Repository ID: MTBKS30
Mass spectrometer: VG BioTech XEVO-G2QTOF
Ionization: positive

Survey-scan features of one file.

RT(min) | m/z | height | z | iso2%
0.52 | 153.125 | 1.4e2 | - | -
0.53 | 187.962 | 1.4e2 | - | -
0.53 | 154.989 | 1.3e2 | - | -
0.54 | 184.985 | 2.4e2 | - | -
0.54 | 149.929 | 1.2e2 | - | -
0.55 | 143.963 | 2.0e2 | - | -
0.55 | 97.967 | 1.6e2 | - | -
0.56 | 182.965 | 1.3e2 | - | -
0.56 | 156.968 | 1.5e2 | - | -
0.57 | 163.940 | 3.8e2 | - | -
0.57 | 107.952 | 1.8e2 | - | -
0.58 | 146.938 | 1.2e2 | - | -
0.58 | 184.981 | 1.9e2 | - | -
0.58 | 153.128 | 1.4e2 | - | -
0.59 | 96.961 | 1.7e2 | - | -
0.61 | 142.959 | 2.7e2 | - | -
0.62 | 159.972 | 1.3e2 | - | -
0.62 | 223.064 | 1.3e2 | - | -
0.63 | 171.992 | 1.3e2 | - | -
0.63 | 156.964 | 1.7e2 | - | -
0.63 | 161.970 | 1.1e2 | - | -
0.66 | 159.968 | 2.4e2 | - | -
0.66 | 139.963 | 2.1e2 | - | -
0.67 | 163.936 | 2.4e2 | - | -
0.67 | 158.001 | 1.3e2 | - | -
0.67 | 142.957 | 1.3e2 | - | -
0.68 | 117.932 | 1.4e2 | - | -
0.68 | 154.967 | 1.4e2 | - | -
0.68 | 145.932 | 1.9e2 | - | -
0.68 | 184.985 | 1.7e2 | - | -
0.69 | 159.964 | 2.6e2 | - | -
0.74 | 82.536 | 5.1e2 | - | -
0.74 | 82.014 | 4.6e2 | - | -
0.74 | 107.001 | 4.0e2 | - | -
0.74 | 157.014 | 3.6e2 | - | -
0.74 | 315.955 | 3.1e2 | - | -
0.74 | 123.041 | 2.0e2 | - | -
0.87 | 88.038 | 2.9e2 | - | -
0.89 | 517.008 | 3.7e2 | - | -
0.93 | 98.984 | 5.5e2 | - | -
0.93 | 70.065 | 4.8e2 | - | -
0.93 | 117.054 | 4.4e2 | - | -
0.93 | 225.017 | 2.8e2 | - | -
0.93 | 205.081 | 2.3e2 | - | -
0.95 | 186.075 | 5.1e2 | - | -
0.95 | 128.106 | 4.8e2 | - | -
0.95 | 166.085 | 4.1e2 | - | -
0.95 | 944.303 | 2.8e2 | - | -
0.95 | 95.049 | 2.7e2 | - | -
0.95 | 81.032 | 2.1e2 | - | -
0.95 | 128.033 | 1.5e2 | - | -
0.96 | 576.098 | 5.3e2 | - | -
0.96 | 523.189 | 5.1e2 | - | -
0.96 | 396.025 | 4.6e2 | - | -
0.96 | 414.043 | 4.2e2 | - | -
0.96 | 505.178 | 4.2e2 | - | -
0.96 | 146.118 | 3.9e2 | - | -
0.96 | 133.050 | 3.6e2 | - | -
0.96 | 303.154 | 3.4e2 | - | -
0.96 | 232.117 | 3.0e2 | - | -
0.96 | 664.112 | 3.0e2 | - | -
0.96 | 199.108 | 3.0e2 | - | -
0.96 | 168.065 | 2.9e2 | - | -
0.96 | 171.029 | 2.5e2 | - | -
0.96 | 836.114 | 2.3e2 | - | -
0.96 | 87.043 | 2.2e2 | - | -
0.96 | 345.140 | 2.1e2 | - | -
0.96 | 659.183 | 2.0e2 | - | -
0.96 | 146.047 | 1.9e2 | - | -
0.96 | 183.067 | 1.7e2 | - | -
0.96 | 186.999 | 1.7e2 | - | -
0.96 | 245.146 | 1.6e2 | - | -
0.96 | 152.072 | 1.4e2 | - | -
0.98 | 154.086 | 3.4e2 | - | -
0.98 | 220.121 | 3.0e2 | - | -
0.98 | 544.123 | 2.7e2 | - | -
0.98 | 294.006 | 2.6e2 | - | -
0.98 | 117.057 | 2.2e2 | - | -
0.98 | 384.091 | 2.1e2 | - | -
0.98 | 606.193 | 2.0e2 | - | -
0.98 | 71.049 | 1.2e2 | - | -
1.00 | 805.175 | 5.0e2 | - | -
1.00 | 72.081 | 2.6e2 | - | -
1.00 | 251.638 | 2.1e2 | - | -
1.00 | 186.039 | 1.5e2 | - | -
1.01 | 198.149 | 4.7e2 | - | -
1.01 | 355.105 | 2.6e2 | - | -
1.01 | 324.016 | 2.2e2 | - | -
1.01 | 464.068 | 1.8e2 | - | -
1.01 | 151.037 | 1.7e2 | - | -
1.01 | 241.080 | 1.5e2 | - | -
1.01 | 499.128 | 1.3e2 | - | -
1.02 | 145.047 | 3.8e2 | - | -
1.02 | 837.126 | 3.3e2 | - | -
1.02 | 172.096 | 2.2e2 | - | -
1.02 | 216.967 | 1.5e2 | - | -
1.02 | 332.560 | 1.3e2 | - | -
1.06 | 495.013 | 2.7e2 | - | -
1.06 | 256.073 | 1.5e2 | - | -
1.07 | 256.081 | 2.7e2 | - | -
1.07 | 172.059 | 3.8e2 | - | -
1.07 | 170.044 | 1.6e2 | - | -
1.08 | 344.091 | 3.9e2 | - | -
1.08 | 89.023 | 3.9e2 | - | -
1.08 | 161.041 | 2.7e2 | - | -
1.08 | 114.055 | 2.3e2 | - | -
1.08 | 247.042 | 1.6e2 | - | -
1.08 | 169.038 | 1.5e2 | - | -
1.09 | 129.016 | 5.3e2 | - | -
1.09 | 175.023 | 3.7e2 | - | -
1.09 | 131.032 | 2.5e2 | - | -
1.09 | 334.967 | 1.8e2 | - | -
1.09 | 223.064 | 1.4e2 | - | -
1.09 | 349.994 | 1.3e2 | - | -
1.09 | 123.010 | 1.3e2 | - | -
1.10 | 322.974 | 3.9e2 | - | -
1.10 | 176.093 | 2.2e2 | - | -
1.10 | 206.097 | 1.3e2 | - | -
1.10 | 229.154 | 1.3e2 | - | -
1.10 | 133.047 | 1.2e2 | - | -
1.10 | 231.963 | 2.2e2 | - | -
1.10 | 207.049 | 1.6e2 | - | -
1.10 | 388.987 | 1.6e2 | - | -
1.11 | 277.034 | 4.5e2 | - | -
1.11 | 322.967 | 4.1e2 | - | -
1.11 | 333.956 | 2.4e2 | - | -
1.11 | 134.043 | 2.2e2 | - | -
1.11 | 177.955 | 2.0e2 | - | -
1.11 | 463.060 | 1.7e2 | - | -
1.11 | 231.975 | 1.7e2 | - | -
1.11 | 172.066 | 1.6e2 | - | -
1.11 | 494.005 | 1.3e2 | - | -
1.11 | 259.965 | 1.3e2 | - | -
1.12 | 143.034 | 4.4e2 | - | -
1.12 | 291.020 | 4.1e2 | - | -
1.12 | 393.980 | 3.2e2 | - | -
1.12 | 337.091 | 2.2e2 | - | -
1.12 | 333.963 | 2.0e2 | - | -
1.12 | 188.054 | 1.5e2 | - | -
1.12 | 278.973 | 2.2e2 | - | -
1.12 | 229.973 | 2.1e2 | - | -
1.12 | 206.954 | 1.9e2 | - | -
1.12 | 156.039 | 1.2e2 | - | -
1.12 | 169.033 | 1.1e2 | - | -
1.13 | 101.022 | 2.7e2 | - | -
1.13 | 495.003 | 2.3e2 | - | -
1.13 | 174.046 | 2.3e2 | - | -
1.13 | 220.120 | 1.8e2 | - | -
1.13 | 162.019 | 1.2e2 | - | -
1.13 | 344.097 | 3.3e2 | - | -
1.13 | 286.920 | 1.9e2 | - | -
1.13 | 254.963 | 1.7e2 | - | -
1.13 | 275.975 | 1.6e2 | - | -
1.13 | 139.042 | 1.5e2 | - | -
1.13 | 175.059 | 1.2e2 | - | -
1.14 | 383.085 | 1.6e2 | - | -
1.14 | 210.923 | 1.3e2 | - | -
1.14 | 190.043 | 1.2e2 | - | -
1.14 | 203.952 | 1.5e2 | - | -
1.14 | 109.030 | 1.4e2 | - | -
1.14 | 229.158 | 1.3e2 | - | -
1.14 | 382.021 | 1.2e2 | - | -
1.15 | 202.951 | 4.3e2 | - | -
1.15 | 128.951 | 3.3e2 | - | -
1.15 | 113.964 | 2.1e2 | - | -
1.15 | 336.979 | 1.7e2 | - | -
1.15 | 159.940 | 1.6e2 | - | -
1.15 | 89.025 | 1.6e2 | - | -
1.15 | 229.978 | 1.6e2 | - | -
1.15 | 163.061 | 1.4e2 | - | -
1.15 | 199.066 | 1.3e2 | - | -
1.15 | 324.973 | 1.1e2 | - | -
1.15 | 158.962 | 3.8e2 | - | -
1.15 | 332.133 | 1.3e2 | - | -
1.15 | 101.025 | 3.1e2 | - | -
1.15 | 114.971 | 1.2e2 | - | -
1.15 | 380.977 | 1.1e2 | - | -
1.16 | 188.092 | 5.0e2 | - | -
1.16 | 335.069 | 2.3e2 | - | -
1.16 | 128.034 | 1.5e2 | - | -
1.16 | 174.051 | 2.8e2 | - | -
1.16 | 335.939 | 2.4e2 | - | -
1.16 | 87.044 | 1.2e2 | - | -
1.16 | 217.056 | 1.1e2 | - | -
1.17 | 335.975 | 5.2e2 | - | -
1.17 | 379.966 | 1.8e2 | - | -
1.17 | 128.070 | 4.3e2 | - | -
1.17 | 382.090 | 1.2e2 | - | -
1.17 | 146.162 | 1.2e2 | - | -
1.20 | 201.954 | 5.0e2 | - | -
1.20 | 72.082 | 1.8e2 | - | -
1.20 | 439.972 | 1.4e2 | - | -
1.20 | 188.129 | 1.3e2 | - | -
1.21 | 291.959 | 1.4e2 | - | -
1.21 | 408.038 | 1.3e2 | - | -
1.23 | 146.117 | 5.6e2 | - | -
1.23 | 152.057 | 5.3e2 | - | -
1.23 | 193.037 | 1.8e2 | - | -
1.23 | 212.009 | 1.7e2 | - | -
1.23 | 219.099 | 1.5e2 | - | -
1.23 | 109.028 | 1.3e2 | - | -
1.24 | 146.091 | 4.7e2 | - | -
1.24 | 172.012 | 2.1e2 | - | -
1.24 | 158.016 | 2.0e2 | - | -
1.24 | 68.996 | 1.7e2 | - | -
1.24 | 187.984 | 1.5e2 | - | -
1.24 | 439.988 | 1.4e2 | - | -
1.24 | 144.105 | 1.3e2 | - | -
1.25 | 201.958 | 4.5e2 | - | -
1.25 | 352.050 | 1.2e2 | - | -
1.25 | 134.047 | 1.1e2 | - | -
1.26 | 131.026 | 2.0e2 | - | -
1.26 | 544.081 | 1.5e2 | - | -
1.26 | 174.081 | 1.5e2 | - | -
1.27 | 204.122 | 2.4e2 | - | -
1.27 | 101.060 | 1.8e2 | - | -
1.29 | 545.076 | 2.2e2 | - | -
1.29 | 152.073 | 1.6e2 | - | -
1.29 | 451.985 | 1.5e2 | - | -
1.29 | 513.114 | 1.4e2 | - | -
1.29 | 137.079 | 1.4e2 | - | -
1.29 | 112.010 | 1.3e2 | - | -
1.30 | 337.092 | 5.4e2 | 1 | -
1.30 | 166.085 | 2.6e2 | - | -
1.30 | 128.107 | 2.0e2 | - | -
1.30 | 352.046 | 2.0e2 | - | -
1.30 | 224.096 | 1.6e2 | - | -
1.30 | 308.089 | 1.5e2 | - | -
1.30 | 172.064 | 1.4e2 | - | -
1.30 | 101.022 | 1.1e2 | - | -
1.33 | 99.044 | 1.4e2 | - | -
1.34 | 150.060 | 3.6e2 | - | -
1.34 | 277.072 | 2.4e2 | - | -
1.34 | 190.106 | 1.3e2 | - | -
1.36 | 169.034 | 5.0e2 | - | -
1.36 | 307.082 | 3.7e2 | - | -
1.36 | 381.074 | 3.3e2 | - | -
1.36 | 188.128 | 2.5e2 | - | -
1.36 | 542.051 | 1.4e2 | - | -
1.36 | 97.031 | 1.1e2 | - | -
1.36 | 245.947 | 1.1e2 | - | -
1.37 | 220.117 | 3.6e2 | - | -
1.37 | 115.036 | 2.1e2 | - | -
1.37 | 116.070 | 2.1e2 | - | -
1.37 | 165.056 | 1.4e2 | - | -
1.37 | 143.950 | 1.3e2 | - | -
1.37 | 407.024 | 3.7e2 | - | -
1.37 | 132.134 | 2.6e2 | - | -
1.37 | 211.065 | 2.1e2 | - | -
1.38 | 344.090 | 1.7e2 | - | -
1.38 | 231.100 | 1.6e2 | - | -
1.38 | 87.007 | 1.3e2 | - | -
1.39 | 114.054 | 2.6e2 | - | -
1.39 | 203.055 | 1.4e2 | - | -
1.39 | 217.056 | 1.3e2 | - | -
1.39 | 138.061 | 1.2e2 | - | -
1.40 | 172.096 | 3.1e2 | - | -
1.40 | 145.050 | 2.8e2 | - | -
1.40 | 174.056 | 2.4e2 | - | -
1.40 | 215.141 | 2.2e2 | - | -
1.40 | 115.041 | 2.2e2 | - | -
1.40 | 279.104 | 1.4e2 | - | -
1.41 | 172.009 | 2.8e2 | - | -
1.41 | 117.055 | 2.4e2 | - | -
1.42 | 465.211 | 4.8e2 | 1 | -
1.42 | 163.123 | 2.2e2 | - | -
1.42 | 85.028 | 1.6e2 | - | -
1.43 | 198.149 | 4.9e2 | - | -
1.43 | 544.077 | 3.7e2 | - | -
1.43 | 162.076 | 2.4e2 | - | -
1.43 | 181.052 | 2.4e2 | - | -
1.43 | 513.127 | 1.6e2 | - | -
1.43 | 408.020 | 1.6e2 | - | -
1.43 | 347.974 | 1.4e2 | - | -
1.43 | 187.991 | 1.3e2 | - | -
1.43 | 174.109 | 1.3e2 | - | -
1.47 | 137.045 | 5.2e2 | - | -
1.47 | 500.082 | 4.3e2 | - | -
1.47 | 291.949 | 4.2e2 | - | -
1.47 | 101.058 | 3.2e2 | - | -
1.47 | 545.080 | 2.8e2 | - | -
1.47 | 68.996 | 2.7e2 | - | -
1.47 | 158.013 | 2.2e2 | - | -
1.47 | 112.015 | 1.6e2 | - | -
1.48 | 174.050 | 4.2e2 | - | -
1.48 | 215.016 | 3.2e2 | - | -
1.48 | 193.034 | 3.1e2 | - | -
1.48 | 409.020 | 2.1e2 | 1 | -
1.49 | 335.941 | 5.1e2 | - | -
1.49 | 144.101 | 4.9e2 | - | -
1.49 | 201.954 | 4.3e2 | - | -
1.49 | 440.981 | 2.7e2 | - | -
1.49 | 391.979 | 2.6e2 | - | -
1.49 | 332.561 | 2.1e2 | - | -
1.49 | 123.056 | 1.8e2 | - | -
1.49 | 186.114 | 1.1e2 | - | -
1.51 | 143.954 | 1.9e2 | - | -
1.52 | 130.022 | 4.5e2 | - | -
1.52 | 206.010 | 3.3e2 | - | -
1.52 | 440.067 | 2.0e2 | - | -
1.52 | 158.118 | 1.8e2 | - | -
1.53 | 335.938 | 4.0e2 | - | -
1.53 | 172.060 | 2.0e2 | - | -
1.53 | 202.144 | 1.4e2 | - | -
1.54 | 381.078 | 3.0e2 | - | -
1.54 | 200.162 | 2.1e2 | - | -
1.54 | 287.978 | 1.3e2 | - | -
1.55 | 164.076 | 1.7e2 | - | -
1.56 | 127.036 | 2.7e2 | - | -
1.56 | 242.070 | 2.0e2 | - | -
1.56 | 97.028 | 1.2e2 | - | -
1.56 | 120.082 | 1.2e2 | - | -
1.56 | 160.107 | 3.8e2 | - | -
1.56 | 164.073 | 3.3e2 | - | -
1.56 | 202.954 | 3.0e2 | - | -
1.56 | 182.084 | 2.9e2 | - | -
1.56 | 174.076 | 1.8e2 | - | -
1.56 | 166.087 | 1.6e2 | - | -
1.56 | 664.113 | 1.5e2 | - | -
1.56 | 428.040 | 1.2e2 | - | -
1.57 | 152.056 | 1.2e2 | - | -
1.58 | 189.043 | 1.2e2 | - | -
1.61 | 188.092 | 4.7e2 | - | -
1.61 | 275.021 | 1.2e2 | - | -
1.61 | 143.963 | 1.2e2 | - | -
1.61 | 128.950 | 3.4e2 | - | -
1.61 | 84.046 | 1.4e2 | - | -
1.62 | 182.077 | 3.8e2 | - | -
1.62 | 428.046 | 1.6e2 | - | -
1.63 | 335.944 | 3.3e2 | - | -
1.63 | 202.950 | 3.3e2 | - | -
1.63 | 393.976 | 2.3e2 | - | -
1.63 | 346.120 | 1.7e2 | - | -
1.63 | 344.135 | 1.5e2 | - | -
1.63 | 114.060 | 1.3e2 | - | -
1.63 | 381.066 | 1.1e2 | - | -
1.63 | 165.056 | 2.3e2 | - | -
1.63 | 174.072 | 1.8e2 | - | -
1.63 | 345.090 | 1.7e2 | - | -
1.63 | 381.070 | 1.6e2 | - | -
1.63 | 277.081 | 1.1e2 | - | -
1.64 | 128.953 | 1.9e2 | - | -
1.64 | 154.044 | 1.2e2 | - | -
1.65 | 127.039 | 3.1e2 | - | -
1.65 | 151.034 | 1.7e2 | - | -
1.65 | 138.052 | 1.3e2 | - | -
1.65 | 98.984 | 1.3e2 | - | -
1.66 | 393.981 | 1.2e2 | - | -
1.66 | 147.031 | 2.9e2 | - | -
1.66 | 110.009 | 1.8e2 | - | -
1.66 | 278.127 | 1.1e2 | - | -
1.67 | 128.949 | 3.3e2 | - | -
1.67 | 188.096 | 1.6e2 | - | -
1.67 | 251.638 | 2.7e2 | - | -
1.68 | 157.049 | 1.2e2 | - | -
1.68 | 186.958 | 1.6e2 | - | -
1.68 | 151.034 | 1.4e2 | - | -
1.68 | 115.040 | 1.2e2 | - | -
1.68 | 179.073 | 1.2e2 | - | -
1.69 | 158.117 | 2.7e2 | - | -
1.69 | 166.085 | 2.1e2 | - | -
1.69 | 344.093 | 4.6e2 | - | -
1.69 | 159.031 | 1.2e2 | - | -
1.69 | 252.138 | 1.2e2 | - | -
1.69 | 165.053 | 3.5e2 | - | -
1.69 | 128.951 | 3.4e2 | - | -
1.69 | 242.067 | 1.8e2 | - | -
1.69 | 110.006 | 1.6e2 | - | -
1.69 | 202.957 | 1.4e2 | - | -
1.70 | 190.070 | 3.0e2 | - | -
1.70 | 182.986 | 1.4e2 | - | -
1.70 | 143.957 | 1.2e2 | - | -
1.70 | 172.061 | 3.2e2 | - | -
1.70 | 202.144 | 2.3e2 | - | -
1.70 | 291.950 | 1.8e2 | - | -
1.70 | 182.980 | 1.3e2 | - | -
1.70 | 114.056 | 1.6e2 | - | -
1.70 | 147.077 | 1.5e2 | - | -
1.71 | 116.070 | 2.6e2 | - | -
1.71 | 344.098 | 1.6e2 | - | -
1.71 | 136.076 | 1.4e2 | - | -
1.71 | 111.004 | 1.2e2 | - | -
1.72 | 278.127 | 2.6e2 | - | -
1.72 | 139.003 | 4.5e2 | - | -
1.72 | 202.952 | 4.0e2 | - | -
1.72 | 278.122 | 2.9e2 | - | -
1.72 | 202.141 | 2.2e2 | - | -
1.72 | 163.061 | 1.8e2 | - | -
1.72 | 132.137 | 1.3e2 | - | -
1.73 | 145.049 | 4.0e2 | - | -
1.73 | 159.028 | 1.7e2 | - | -
1.73 | 275.016 | 1.6e2 | - | -
1.73 | 330.118 | 1.5e2 | - | -
1.73 | 242.154 | 1.5e2 | - | -
1.74 | 277.073 | 4.7e2 | - | -
1.74 | 292.026 | 3.6e2 | - | -
1.74 | 111.009 | 1.6e2 | - | -
1.77 | 242.624 | 3.9e2 | - | -
1.77 | 219.049 | 2.1e2 | - | -
1.77 | 166.073 | 2.1e2 | - | -
